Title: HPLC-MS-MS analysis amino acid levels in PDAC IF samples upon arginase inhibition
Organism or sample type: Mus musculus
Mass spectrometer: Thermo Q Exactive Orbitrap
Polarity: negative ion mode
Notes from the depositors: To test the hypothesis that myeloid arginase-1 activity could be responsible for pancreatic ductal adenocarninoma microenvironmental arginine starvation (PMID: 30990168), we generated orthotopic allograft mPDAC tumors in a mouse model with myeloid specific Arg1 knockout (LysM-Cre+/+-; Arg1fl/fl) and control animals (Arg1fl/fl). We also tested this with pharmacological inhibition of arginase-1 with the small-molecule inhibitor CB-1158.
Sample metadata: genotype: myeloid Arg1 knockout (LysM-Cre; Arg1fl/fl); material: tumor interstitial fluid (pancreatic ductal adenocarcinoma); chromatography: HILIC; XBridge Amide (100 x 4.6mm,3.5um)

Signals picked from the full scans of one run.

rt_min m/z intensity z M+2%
1.38 238.994 8.4e4 - -
1.38 156.996 4.6e4 - -
1.38 114.020 4.1e4 - -
1.40 143.036 4.5e4 - -
1.43 88.041 7.9e5 - -
1.45 112.052 4.1e5 - -
1.51 61.988 7.3e5 - -
1.56 140.973 2.7e4 - -
1.59 156.985 4.4e4 - -
1.66 88.041 7.9e5 - -
1.66 73.030 4.9e5 - -
1.66 112.052 4.0e5 - -
1.72 120.057 3.2e4 - -
1.74 83.025 4.0e5 - -
1.74 143.036 4.5e4 - -
1.74 60.020 3.5e4 - -
1.82 88.041 7.7e5 - -
1.84 73.030 4.8e5 - -
1.87 105.019 5.3e4 - -
1.87 328.959 4.8e4 - -
1.87 124.999 3.0e4 - -
1.90 83.025 3.8e5 - -
1.90 250.982 1.9e5 - -
1.90 156.985 4.1e4 - -
2.00 88.041 7.8e5 - -
2.00 73.030 4.8e5 - -
2.02 61.988 7.4e5 - -
2.10 105.019 5.1e4 - -
2.15 61.988 7.1e5 - -
2.18 141.012 6.1e4 - -
2.21 156.985 4.4e4 - -
2.21 122.072 2.7e4 - -
2.23 73.030 4.7e5 - -
2.23 132.955 5.7e4 - -
2.23 312.927 2.5e4 - -
2.34 88.041 7.9e5 - -
2.34 141.012 8.4e4 - -
2.34 125.900 4.9e4 - -
2.34 105.019 4.6e4 - -
2.36 143.036 4.5e4 - -
2.36 141.063 2.2e4 - -
2.39 272.883 3.9e4 - -
2.39 119.031 2.3e4 - -
2.44 61.988 7.9e5 - -
2.44 83.025 4.1e5 - -
2.44 72.993 5.0e4 - -
2.47 171.874 2.6e4 - -
2.47 141.368 2.3e4 - -
2.49 121.030 4.5e5 - -
2.52 116.929 6.4e5 - -
2.52 73.030 4.7e5 - -
2.52 83.025 3.8e5 - -
2.52 169.878 6.9e4 - -
2.52 212.928 2.1e4 - -
2.57 85.030 6.5e4 - -
2.60 105.019 5.0e4 - -
2.62 71.014 1.9e5 - -
2.62 286.912 1.8e5 - -
2.62 89.023 6.9e4 - -
2.62 156.984 4.8e4 - -
2.62 125.900 4.2e4 - -
2.62 119.031 2.5e4 - -
2.62 141.193 2.2e4 - -
2.67 129.019 4.8e4 - -
2.75 417.026 5.3e4 - -
2.75 130.041 2.9e4 - -
2.78 169.878 7.3e4 - -
2.78 305.082 3.4e4 - -
2.78 121.031 3.2e4 - -
2.78 140.972 3.1e4 - -
2.78 398.032 2.3e4 - -
2.81 119.031 2.2e4 - -
2.83 73.030 4.7e5 - -
2.83 160.911 1.8e5 - -
2.85 105.019 4.7e4 - -
2.85 164.840 4.6e4 - -
2.85 98.967 3.1e4 - -
2.88 96.970 9.2e4 - -
2.90 108.902 3.0e5 - -
2.90 158.912 1.9e5 - -
2.90 118.030 8.5e4 - -
2.90 211.931 2.9e4 - -
2.90 144.031 2.2e4 - -
2.90 166.835 2.1e4 - -
2.93 167.878 9.1e4 - -
2.93 105.019 4.9e4 - -
2.96 83.025 4.0e5 - -
2.96 162.843 4.8e4 - -
2.96 122.033 3.7e4 - -
2.99 125.900 3.7e4 - -
3.04 213.056 3.5e4 - -
3.04 86.025 2.1e4 - -
3.06 223.020 1.1e5 - -
3.06 124.002 8.9e4 - -
3.09 116.973 7.1e5 - -
3.09 194.906 3.0e5 - -
3.09 118.970 2.3e5 - -
3.09 236.953 1.0e5 - -
3.09 175.001 1.0e5 - -
3.09 118.041 5.8e4 - -
